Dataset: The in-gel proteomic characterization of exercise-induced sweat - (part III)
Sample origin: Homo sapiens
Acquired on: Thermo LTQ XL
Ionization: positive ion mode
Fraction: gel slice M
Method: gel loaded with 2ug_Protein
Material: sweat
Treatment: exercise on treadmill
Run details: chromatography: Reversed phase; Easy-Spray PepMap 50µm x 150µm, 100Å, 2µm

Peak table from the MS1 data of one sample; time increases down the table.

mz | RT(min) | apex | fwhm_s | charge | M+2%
382.892 | 6.75 | 4.5e3 | 25 | - | -
350.921 | 6.75 | 3.6e3 | 30 | - | -
382.905 | 6.75 | 2.2e3 | 59 | - | -
366.890 | 6.75 | 2.1e3 | 25 | - | -
410.900 | 6.75 | 2.1e3 | 24 | - | -
400.903 | 6.75 | 1.9e3 | 30 | - | -
377.907 | 6.75 | 1.7e3 | 40 | - | -
406.905 | 6.75 | 1.4e3 | 24 | - | -
436.923 | 6.75 | 1.3e3 | 42 | - | -
404.851 | 6.75 | 1.0e3 | 25 | - | -
395.204 | 6.88 | 1.8e3 | 44 | - | -
418.924 | 6.88 | 1.2e3 | 28 | - | -
356.877 | 6.88 | 1.1e3 | 28 | - | -
371.052 | 6.88 | 6.8e2 | 23 | - | -
744.192 | 6.88 | 6.1e2 | 49 | - | -
364.907 | 6.97 | 1.5e3 | 55 | - | -
386.951 | 6.97 | 1.3e3 | 50 | - | -
433.195 | 7.06 | 1.6e3 | 43 | - | -
509.272 | 7.06 | 1.3e3 | 45 | - | -
396.934 | 7.06 | 1.1e3 | 37 | - | -
434.929 | 7.13 | 5.1e3 | 50 | - | -
398.909 | 7.13 | 3.8e3 | 45 | - | -
406.935 | 7.13 | 3.0e3 | 45 | - | -
388.923 | 7.13 | 2.8e3 | 26 | - | -
438.905 | 7.13 | 1.5e3 | 22 | - | -
476.891 | 7.13 | 1.1e3 | 28 | - | -
492.051 | 7.13 | 6.2e2 | 80 | - | -
392.901 | 7.22 | 2.5e3 | 14 | - | -
368.976 | 7.22 | 1.2e3 | 45 | - | -
372.952 | 7.22 | 1.2e3 | 26 | - | -
390.920 | 7.22 | 1.1e3 | 26 | - | -
354.961 | 7.22 | 9.8e2 | 48 | - | -
361.916 | 7.22 | 6.1e2 | 33 | - | -
462.924 | 7.28 | 3.6e3 | 50 | - | -
370.914 | 7.28 | 3.1e3 | 45 | - | -
360.930 | 7.28 | 2.0e3 | 43 | - | -
399.005 | 7.28 | 1.3e3 | 37 | - | -
480.874 | 7.28 | 1.3e3 | 37 | - | -
358.253 | 7.28 | 1.0e3 | 22 | - | -
384.953 | 7.28 | 8.0e2 | 33 | - | -
595.153 | 7.28 | 7.9e2 | 28 | - | -
370.991 | 7.28 | 6.5e2 | 28 | - | -
510.874 | 7.37 | 2.0e3 | 26 | - | -
508.878 | 7.37 | 1.7e3 | 16 | - | -
402.885 | 7.37 | 1.6e3 | 48 | - | -
391.263 | 7.37 | 1.6e3 | 45 | - | -
354.942 | 7.37 | 1.5e3 | 31 | - | -
365.105 | 7.37 | 1.2e3 | 13 | - | -
535.357 | 7.37 | 1.1e3 | 36 | - | -
387.268 | 7.37 | 1.1e3 | 31 | - | -
447.362 | 7.37 | 1.0e3 | 37 | - | -
512.914 | 7.37 | 5.3e2 | 30 | - | -
561.107 | 7.43 | 1.0e4 | 20 | - | -
488.088 | 7.43 | 4.4e3 | 16 | - | -
635.125 | 7.43 | 4.3e3 | 22 | - | -
709.145 | 7.43 | 2.4e3 | 16 | - | -
367.081 | 7.43 | 2.4e3 | 31 | - | -
413.266 | 7.43 | 2.0e3 | 16 | - | -
444.914 | 7.43 | 1.6e3 | 45 | - | -
371.164 | 7.43 | 1.3e3 | 22 | - | -
637.122 | 7.43 | 1.2e3 | 16 | - | -
431.294 | 7.47 | 2.3e4 | 22 | - | -
416.919 | 7.47 | 3.5e3 | 50 | - | -
373.253 | 7.47 | 2.7e3 | 37 | - | -
359.237 | 7.47 | 2.1e3 | 31 | - | -
367.133 | 7.47 | 1.9e3 | 22 | - | -
413.068 | 7.47 | 1.7e3 | 16 | - | -
355.021 | 7.47 | 1.4e3 | 13 | - | -
507.253 | 7.47 | 8.1e2 | 31 | - | -
1828.758 | 7.68 | 2.7e4 | 39 | - | -
832.851 | 7.81 | 4.7e4 | 46 | - | -
1498.823 | 7.81 | 4.5e4 | 39 | - | -
1271.823 | 7.81 | 4.4e4 | 54 | - | -
1006.822 | 7.81 | 4.4e4 | 46 | - | -
1450.749 | 7.81 | 4.2e4 | 54 | - | -
1268.784 | 7.81 | 4.0e4 | 46 | - | -
1210.859 | 7.81 | 3.9e4 | 46 | - | -
906.851 | 7.81 | 3.9e4 | 54 | - | -
1218.791 | 7.81 | 3.8e4 | 46 | - | -
1119.831 | 7.81 | 3.6e4 | 54 | - | -
680.860 | 7.81 | 3.5e4 | 54 | - | -
1389.787 | 7.81 | 3.5e4 | 46 | - | -
980.818 | 7.81 | 3.5e4 | 39 | - | -
1864.760 | 7.81 | 3.5e4 | 39 | 1 | -
676.889 | 7.81 | 3.4e4 | 61 | - | -
1215.813 | 7.81 | 3.2e4 | 54 | - | -
1932.666 | 7.81 | 3.1e4 | 39 | - | -
671.934 | 7.81 | 3.0e4 | 54 | - | -
1914.665 | 7.81 | 3.0e4 | 54 | - | -
1480.811 | 7.81 | 2.9e4 | 46 | - | -
1349.791 | 7.81 | 2.9e4 | 46 | - | -
1392.760 | 7.81 | 2.9e4 | 39 | - | -
774.867 | 7.81 | 2.7e4 | 46 | - | -
945.859 | 7.81 | 2.7e4 | 46 | - | -
1833.713 | 7.81 | 2.6e4 | 39 | - | -
1122.792 | 7.81 | 2.6e4 | 46 | - | -
842.868 | 7.81 | 2.5e4 | 54 | - | -
1677.750 | 7.81 | 2.5e4 | 31 | - | -
1059.852 | 7.81 | 2.4e4 | 39 | - | -
1967.695 | 7.81 | 2.4e4 | 54 | - | -
850.860 | 7.81 | 2.4e4 | 39 | - | -
1124.785 | 7.81 | 2.3e4 | 46 | - | -
732.897 | 7.81 | 2.3e4 | 39 | - | -
950.813 | 7.81 | 2.2e4 | 46 | - | -
1566.728 | 7.81 | 2.2e4 | 46 | - | -
733.987 | 7.81 | 2.2e4 | 92 | - | -
693.916 | 7.81 | 2.2e4 | 39 | - | -
1775.731 | 7.81 | 2.1e4 | 31 | - | -
1172.802 | 7.81 | 2.0e4 | 39 | - | -
1445.791 | 7.81 | 1.8e4 | 31 | 1 | -
852.840 | 7.81 | 1.8e4 | 39 | - | -
1798.693 | 7.81 | 1.7e4 | 39 | - | -
1953.671 | 7.81 | 1.7e4 | 39 | - | -
1354.766 | 7.81 | 1.7e4 | 39 | - | -
713.902 | 7.81 | 1.6e4 | 84 | - | -
541.919 | 7.81 | 1.6e4 | 31 | - | -
940.905 | 7.81 | 1.6e4 | 39 | - | -
1558.804 | 7.81 | 1.5e4 | 46 | - | -
833.880 | 7.81 | 1.4e4 | 61 | - | -
579.923 | 7.81 | 1.4e4 | 54 | - | -
602.890 | 7.81 | 1.3e4 | 84 | - | -
814.839 | 7.81 | 1.2e4 | 54 | - | -
1878.656 | 7.81 | 1.2e4 | 39 | - | -
580.908 | 7.81 | 1.1e4 | 39 | - | -
1116.798 | 7.81 | 1.0e4 | 46 | - | -
1255.817 | 7.81 | 1.0e4 | 46 | - | -
1168.800 | 7.81 | 9.6e3 | 31 | - | -
1008.802 | 7.81 | 8.9e3 | 31 | - | -
1733.740 | 7.94 | 4.6e4 | 46 | - | -
557.941 | 7.94 | 4.2e4 | 61 | - | -
1180.794 | 7.94 | 4.2e4 | 46 | - | -
1773.733 | 7.94 | 3.7e4 | 46 | - | -
1738.693 | 7.94 | 3.5e4 | 39 | 1 | 63
1384.830 | 7.94 | 3.4e4 | 46 | - | -
1601.755 | 7.94 | 3.3e4 | 46 | - | -
1715.747 | 7.94 | 3.2e4 | 46 | - | -
556.957 | 7.94 | 3.2e4 | 54 | - | -
674.843 | 7.94 | 2.9e4 | 46 | - | -
1793.723 | 7.94 | 2.8e4 | 39 | 1 | -
988.811 | 7.94 | 2.8e4 | 54 | - | -
1604.716 | 7.94 | 2.6e4 | 54 | - | -
1619.751 | 7.94 | 2.5e4 | 39 | - | -
1662.720 | 7.94 | 2.4e4 | 54 | - | -
789.898 | 7.94 | 2.3e4 | 46 | - | -
1836.688 | 7.94 | 2.1e4 | 39 | - | -
1080.820 | 7.94 | 2.0e4 | 54 | - | -
941.887 | 7.94 | 1.9e4 | 39 | - | -
984.834 | 7.94 | 1.9e4 | 39 | - | -
1929.692 | 7.94 | 1.8e4 | 31 | - | -
1780.695 | 7.94 | 1.8e4 | 31 | - | -
746.886 | 7.94 | 1.8e4 | 54 | - | -
1293.804 | 7.94 | 1.7e4 | 39 | - | -
614.882 | 7.94 | 1.7e4 | 46 | - | -
831.866 | 7.94 | 1.7e4 | 39 | - | -
1626.710 | 7.94 | 1.5e4 | 46 | - | -
1661.738 | 7.94 | 1.3e4 | 31 | - | -
1162.784 | 7.94 | 1.3e4 | 39 | - | -
443.948 | 7.94 | 1.3e4 | 54 | - | -
1028.804 | 7.94 | 1.2e4 | 76 | - | -
484.964 | 7.94 | 1.1e4 | 99 | - | -
468.910 | 7.94 | 1.0e4 | 54 | - | -
1655.789 | 7.94 | 9.6e3 | 31 | 1 | -
699.905 | 7.94 | 9.4e3 | 39 | - | -
824.857 | 7.94 | 9.0e3 | 54 | - | -
1040.878 | 7.94 | 7.7e3 | 31 | - | -
600.894 | 8.07 | 3.7e4 | 92 | - | -
1114.877 | 8.07 | 3.3e4 | 46 | - | -
1697.739 | 8.07 | 3.1e4 | 46 | - | -
1991.658 | 8.07 | 2.3e4 | 31 | 1 | -
1041.842 | 8.07 | 2.1e4 | 54 | - | -
1001.868 | 8.07 | 1.9e4 | 54 | - | -
884.837 | 8.07 | 1.8e4 | 31 | - | -
1104.782 | 8.07 | 1.8e4 | 61 | - | -
544.885 | 8.07 | 1.5e4 | 99 | - | -
596.872 | 8.07 | 1.4e4 | 69 | - | -
1874.662 | 8.07 | 1.4e4 | 39 | - | -
1000.885 | 8.07 | 1.3e4 | 39 | - | -
1909.720 | 8.07 | 1.3e4 | 54 | - | -
1538.737 | 8.07 | 1.3e4 | 46 | - | -
1672.795 | 8.07 | 1.1e4 | 39 | - | -
716.882 | 8.07 | 9.5e3 | 39 | - | -
737.902 | 8.07 | 9.0e3 | 69 | - | -
560.958 | 8.07 | 8.6e3 | 31 | - | -
692.932 | 8.07 | 7.3e3 | 38 | - | -
1564.819 | 8.33 | 3.3e4 | 144 | - | -
1791.824 | 8.33 | 1.9e4 | 53 | - | -
1930.762 | 8.45 | 2.0e4 | 98 | - | -
1528.812 | 8.45 | 1.9e4 | 129 | - | -
1468.842 | 8.45 | 1.9e4 | 45 | - | -
736.946 | 8.45 | 1.9e4 | 250 | - | -
1121.895 | 8.45 | 1.5e4 | 167 | - | -
1258.844 | 8.45 | 1.5e4 | 159 | - | -
1521.862 | 8.45 | 1.5e4 | 83 | - | -
1674.809 | 8.45 | 1.0e4 | 45 | - | -
464.938 | 8.45 | 9.4e3 | 61 | - | -
1276.853 | 8.58 | 3.2e4 | 205 | - | -
1660.804 | 8.58 | 2.9e4 | 114 | 1 | -
1412.823 | 8.58 | 2.7e4 | 159 | - | -
1230.864 | 8.58 | 2.5e4 | 250 | - | -
1738.787 | 8.58 | 2.3e4 | 91 | - | -
